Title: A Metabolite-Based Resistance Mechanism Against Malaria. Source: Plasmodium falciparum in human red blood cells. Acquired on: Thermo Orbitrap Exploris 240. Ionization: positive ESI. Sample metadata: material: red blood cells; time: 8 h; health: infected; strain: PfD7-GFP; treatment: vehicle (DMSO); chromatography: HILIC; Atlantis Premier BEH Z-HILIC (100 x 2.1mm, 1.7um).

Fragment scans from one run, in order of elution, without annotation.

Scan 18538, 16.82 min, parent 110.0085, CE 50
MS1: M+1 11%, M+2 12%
66.7788 91
88.5613 100

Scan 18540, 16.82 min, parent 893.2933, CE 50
545.2664 40
637.3196 69
648.9904 40
654.3554 100
749.4352 52
767.4462 93
772.4234 41
820.4839 44
866.4861 42
891.6429 56

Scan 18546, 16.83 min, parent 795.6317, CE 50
84.0806 64
86.0966 44
110.0713 100
129.1018 51
176.0799 28
203.0775 31
349.6652 29
549.5488 31

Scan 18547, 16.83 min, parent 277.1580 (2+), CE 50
60.0445 47
70.0655 31
84.0807 100
110.0705 22
129.1023 54
136.0757 33
188.2175 20
338.1819 29

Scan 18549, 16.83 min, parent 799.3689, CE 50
466.2748 62
553.3039 80
654.3617 78
728.9169 49
757.4193 51
767.4418 100
774.8464 67
796.3857 87
797.5973 62

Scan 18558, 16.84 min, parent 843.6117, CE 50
437.2199 45
654.3568 83
767.4383 100
772.4335 59
772.9333 70
775.4159 45
785.9332 54

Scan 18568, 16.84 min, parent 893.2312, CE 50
467.7545 42
637.3427 36
654.3572 59
754.4173 52
767.4376 100
871.2374 43
879.4796 52

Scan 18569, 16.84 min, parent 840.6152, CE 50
553.3094 35
637.3216 34
654.3594 61
655.3698 32
749.4736 24
767.4468 100
772.4299 36
772.9314 26
775.4223 32
838.4465 30

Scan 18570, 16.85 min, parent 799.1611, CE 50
466.2737 66
654.3605 100
728.4182 71
749.4437 68
767.4495 90

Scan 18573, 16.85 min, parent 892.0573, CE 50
426.2010 39
441.2009 40
445.2112 44
466.2823 36
467.1874 41
553.3026 35
654.3576 84
655.3576 48
749.4380 46
767.4414 100

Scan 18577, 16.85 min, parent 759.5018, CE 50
759.4521 86
767.4372 100
1054.6025 72
2208.4248 85
4827.8218 84

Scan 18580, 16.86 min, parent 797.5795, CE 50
467.1882 50
538.2260 42
553.3096 52
607.3596 36
637.3256 38
654.3564 100
749.4414 43
767.4427 86
772.4297 55
794.8526 34

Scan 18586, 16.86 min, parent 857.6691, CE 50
649.3375 93
727.3781 100

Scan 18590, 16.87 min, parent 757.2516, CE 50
519.2620 39
538.2269 52
553.3073 79
603.0063 41
631.8547 39
637.3401 54
654.3583 100
656.3708 50
706.3820 48

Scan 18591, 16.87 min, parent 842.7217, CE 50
467.1897 41
478.2635 35
538.2280 36
553.3128 78
637.3431 34
654.3603 100
655.3605 43
767.4471 80
768.4296 43
836.4641 42

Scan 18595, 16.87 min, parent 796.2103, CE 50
486.0349 100
584.3476 85

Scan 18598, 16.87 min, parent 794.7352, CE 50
84.0810 42
107.8962 40
110.0715 100
114.1301 38
359.8426 43
484.0071 48

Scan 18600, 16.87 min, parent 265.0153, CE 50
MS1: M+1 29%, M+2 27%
70.1683 36
73.1809 34
131.4138 32
200.9734 89
218.9847 100
227.0351 34
228.4250 51

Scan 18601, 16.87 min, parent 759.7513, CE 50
759.8647 100
903.5198 69
967.8853 76
2505.5720 82

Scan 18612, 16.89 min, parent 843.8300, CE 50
476.2585 59
538.2188 51
553.3096 54
600.2952 55
654.3663 80
671.8716 72
767.4459 100
808.4398 64
811.6511 66

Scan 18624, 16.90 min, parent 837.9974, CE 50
100.0892 27
110.0716 100
120.0809 47
129.1031 27
140.1712 25
394.7875 30
560.8662 31

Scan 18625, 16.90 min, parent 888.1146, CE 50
110.0709 100
120.0808 36
129.1028 25
391.1225 19

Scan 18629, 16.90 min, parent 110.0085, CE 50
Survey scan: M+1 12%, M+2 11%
43.2825 87
50.5813 88
98.7213 100

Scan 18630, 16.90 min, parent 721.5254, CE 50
499.2570 62
713.0103 100

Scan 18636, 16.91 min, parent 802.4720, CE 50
842.5461 100
888.0870 80
974.5684 57
1714.8541 53

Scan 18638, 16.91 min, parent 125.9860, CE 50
41.6302 48
42.5821 60
51.0673 56
88.2641 49
108.0448 100
108.4044 56

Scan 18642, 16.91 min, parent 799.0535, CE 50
549.3137 78
767.4424 100
778.7642 78

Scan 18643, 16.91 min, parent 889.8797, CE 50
449.2475 67
553.3130 100
587.3573 58
616.6151 63
654.3605 91
656.3696 85
754.7443 68
767.4390 98

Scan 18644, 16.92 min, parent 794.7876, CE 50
164.0297 78
187.8088 79
218.7446 81
326.8509 100

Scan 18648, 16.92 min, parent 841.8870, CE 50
467.1881 35
553.3123 57
653.3488 31
654.3554 100
655.3549 32
726.3884 31
749.4488 36
767.4429 94
768.4460 59
820.4821 45

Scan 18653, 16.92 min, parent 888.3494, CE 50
108.0040 13
110.0709 100
120.0810 32
129.1021 42

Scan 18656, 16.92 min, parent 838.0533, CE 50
110.0715 100
120.0815 40
435.0357 29
634.3042 28

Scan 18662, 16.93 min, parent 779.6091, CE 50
826.9369 85
835.2165 91
913.7213 100
1175.1989 89

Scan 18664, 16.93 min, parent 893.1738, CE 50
553.3102 40
554.3024 52
654.3606 69
767.4492 100
889.1541 41

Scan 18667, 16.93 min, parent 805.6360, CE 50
805.7414 100
809.7470 68
974.9516 79
1911.9471 80

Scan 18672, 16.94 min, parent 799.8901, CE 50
553.3078 55
654.3624 100
724.3798 59
750.4072 66

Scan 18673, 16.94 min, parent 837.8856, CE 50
110.0713 100
125.9794 45
129.1028 87
213.9670 55
819.5142 54

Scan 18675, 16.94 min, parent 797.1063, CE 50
467.1893 35
538.2275 31
553.3116 42
637.3207 26
654.3552 84
655.3630 35
656.3677 30
767.4412 100
772.4242 28
772.9261 32

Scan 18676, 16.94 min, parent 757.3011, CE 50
467.1937 51
518.2729 32
550.3143 44
553.3111 63
637.3195 34
654.3577 100
754.2962 39

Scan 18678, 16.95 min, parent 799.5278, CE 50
553.3128 100
671.6975 88

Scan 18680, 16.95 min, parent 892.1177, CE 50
562.5667 65
654.3594 100
726.4061 65
767.4399 88
880.8430 62

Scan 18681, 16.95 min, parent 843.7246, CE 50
445.2097 70
494.2729 43
553.3065 49
654.3622 92
720.4263 50
767.4473 100
768.4306 60
772.4260 57

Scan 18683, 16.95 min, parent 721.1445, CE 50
721.0566 100
818.4797 81
860.8862 66
4404.9707 100
5822.5508 98

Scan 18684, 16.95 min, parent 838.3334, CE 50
110.0714 100
120.0806 43
129.1026 37
228.4211 49

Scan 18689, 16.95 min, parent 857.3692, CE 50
703.8630 91
710.2165 100

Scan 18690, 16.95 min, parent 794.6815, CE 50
2483.6003 76
2976.2944 85
4479.1094 77
5496.3931 100
5738.9175 80

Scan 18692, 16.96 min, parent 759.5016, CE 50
488.0223 100

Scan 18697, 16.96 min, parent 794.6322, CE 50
87.9496 43
110.0711 100
230.2587 43
304.9854 47
496.2207 44
747.0162 42

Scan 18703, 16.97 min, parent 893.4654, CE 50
498.7592 26
553.3093 23
654.3573 100
655.3729 30
767.4424 71
768.4454 31
772.4259 36
860.4692 33
865.4705 30
889.9347 32

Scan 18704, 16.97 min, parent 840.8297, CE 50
400.1634 25
553.3111 33
636.8511 32
654.3580 76
656.3664 34
749.4387 36
767.4426 100
768.4458 32
813.4227 26
820.4863 36

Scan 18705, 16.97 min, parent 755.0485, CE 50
81.4863 62
101.6556 68
105.6587 68
136.9251 67
170.9405 68
228.4258 100
345.8058 68
362.5405 66

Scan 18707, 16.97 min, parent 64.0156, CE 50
45.8653 100

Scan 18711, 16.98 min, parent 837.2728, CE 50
432.6400 100

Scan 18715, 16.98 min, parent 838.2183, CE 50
110.0717 100
129.1027 34
228.3325 27
228.4220 36
255.1771 27

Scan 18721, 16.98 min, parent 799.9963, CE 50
569.7582 58
621.3495 57
654.3558 72
767.4313 100
797.7315 71

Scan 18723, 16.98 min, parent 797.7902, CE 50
524.2522 53
553.3199 47
654.3581 100
655.3647 62
703.3671 43
749.4401 54
767.4420 83
768.4424 65
773.4383 58
795.4340 48

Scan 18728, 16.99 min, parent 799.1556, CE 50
470.4244 57
553.3109 62
654.3575 100
689.4532 47
737.3815 49
767.4407 64
785.9639 55
796.9587 76
799.1589 63

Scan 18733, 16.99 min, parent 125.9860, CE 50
64.3724 59
84.9602 92
108.0444 100
108.5205 60

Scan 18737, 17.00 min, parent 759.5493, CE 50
580.3502 60
654.3633 100

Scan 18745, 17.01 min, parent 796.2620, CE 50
439.4915 87
767.4387 100

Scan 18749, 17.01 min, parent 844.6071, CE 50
612.3705 80
767.4438 100
772.4281 89

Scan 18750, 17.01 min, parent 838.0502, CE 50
106.0881 46
110.0713 100
135.9907 38

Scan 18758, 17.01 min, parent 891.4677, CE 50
467.1898 44
553.3062 62
554.3017 36
637.3387 41
654.3545 100
655.3594 62
749.4501 40
767.4413 97
768.4435 71
820.4802 46

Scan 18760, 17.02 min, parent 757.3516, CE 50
467.1863 50
524.2500 41
538.2197 29
553.3068 47
607.3614 29
636.8453 29
654.3577 100
655.3738 36
693.3843 44
708.3698 38

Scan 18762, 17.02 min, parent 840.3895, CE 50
528.2452 42
553.3098 55
554.2904 34
654.3666 93
767.4429 100

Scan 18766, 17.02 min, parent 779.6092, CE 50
409.5886 100

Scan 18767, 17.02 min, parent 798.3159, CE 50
498.2646 80
530.2573 87
767.4411 100

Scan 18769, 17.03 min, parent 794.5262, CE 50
84.0807 91
110.0716 100
156.9510 71
176.1025 67

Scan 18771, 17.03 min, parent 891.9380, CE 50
497.2168 53
553.3046 46
654.3548 57
767.4430 100
768.4512 61

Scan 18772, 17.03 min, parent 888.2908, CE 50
94.1616 19
110.0712 100
120.0809 52
129.1027 28
140.4461 16
228.4289 21

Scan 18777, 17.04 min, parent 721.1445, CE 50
467.1814 96
486.5305 76
487.3784 78
494.0716 80
504.1196 86
515.1719 78
619.8099 100
648.0062 78
661.6018 97
709.4515 86

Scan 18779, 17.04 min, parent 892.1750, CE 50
400.1740 47
445.2042 55
496.2798 48
523.5830 47
524.2422 71
553.3117 65
577.9911 48
654.3542 100
767.4485 90
768.4934 61

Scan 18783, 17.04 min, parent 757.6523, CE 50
479.2712 45
546.2697 50
618.3438 51
654.3580 100
671.8563 55
741.1632 50
754.4185 50

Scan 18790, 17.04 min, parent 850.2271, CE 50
580.7207 53
654.3551 100
754.9916 50
772.4295 61

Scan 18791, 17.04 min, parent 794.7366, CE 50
759.2967 100

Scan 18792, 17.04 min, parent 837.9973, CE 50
110.0713 100
113.8633 30
129.1024 42
645.2047 30

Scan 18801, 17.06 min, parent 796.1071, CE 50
794.4880 100

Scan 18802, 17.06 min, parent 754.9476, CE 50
173.5038 58
189.5957 66
228.4266 100

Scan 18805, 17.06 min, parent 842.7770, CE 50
608.3282 71
636.3561 60
637.3051 60
654.3670 77
749.4366 73
767.4489 90
792.4054 67
837.4054 100

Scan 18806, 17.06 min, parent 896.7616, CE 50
767.4371 100

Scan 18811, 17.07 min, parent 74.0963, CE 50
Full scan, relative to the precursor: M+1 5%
46.0651 11
74.0964 100

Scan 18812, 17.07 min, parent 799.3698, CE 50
749.4363 88
767.4432 100

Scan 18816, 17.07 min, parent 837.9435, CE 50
423.0038 90
461.0281 97
533.9924 100
535.2403 98
548.3081 97
551.0658 98
588.8674 83
762.5420 89

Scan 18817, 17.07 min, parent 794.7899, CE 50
95.4845 99
100.5109 89
105.8793 88
107.7325 100
145.4769 90
224.6620 99
474.5435 94

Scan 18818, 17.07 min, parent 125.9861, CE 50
40.3706 55
44.2041 51
60.8830 58
62.8004 51
66.7236 52
94.5488 62
108.0447 100

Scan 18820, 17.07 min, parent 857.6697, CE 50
725.9239 100
835.4694 87

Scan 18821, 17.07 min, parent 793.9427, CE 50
542.2988 100
695.2881 88

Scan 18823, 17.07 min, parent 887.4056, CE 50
412.3234 85
440.4343 80
542.4528 77
652.7799 78
690.3350 85
758.2183 84
806.6615 90
806.8486 79
812.6806 88
825.1216 100

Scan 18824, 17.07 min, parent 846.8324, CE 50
654.3568 100
767.4515 92

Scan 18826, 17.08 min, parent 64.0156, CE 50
44.7812 100
53.1710 95

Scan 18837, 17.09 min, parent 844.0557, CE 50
476.2640 51
477.2492 43
479.2721 47
538.2286 44
553.3113 43
654.3660 73
664.3808 40
767.4400 100
821.4604 51

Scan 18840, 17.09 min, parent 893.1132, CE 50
476.5458 40
553.3076 62
649.3646 36
654.3529 52
655.3483 41
693.3923 49
767.4475 100
768.4492 38
831.4653 40
866.5040 48

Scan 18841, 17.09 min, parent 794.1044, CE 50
84.0809 94
110.0718 100
129.1030 52
555.9897 49
742.1431 52

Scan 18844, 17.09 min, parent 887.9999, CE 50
110.0713 100
120.0812 35
129.1023 34
606.0241 18

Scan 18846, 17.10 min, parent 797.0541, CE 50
538.2274 35
553.3124 54
637.3324 37
654.3582 97
655.3663 33
693.3737 34
749.4435 31
767.4374 100
768.4453 50
772.4296 54

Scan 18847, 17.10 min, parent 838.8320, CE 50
420.7537 87
454.6606 100

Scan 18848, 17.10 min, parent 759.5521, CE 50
759.2077 84
759.3766 100
767.4390 64
1414.8325 64
5157.7305 68

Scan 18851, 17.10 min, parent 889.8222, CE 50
553.3078 36
654.3539 58
767.4452 100
841.4840 43

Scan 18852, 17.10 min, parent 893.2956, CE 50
553.3131 60
600.3034 40
654.3666 68
767.4425 100

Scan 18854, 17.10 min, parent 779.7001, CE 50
401.9670 98
495.1674 100
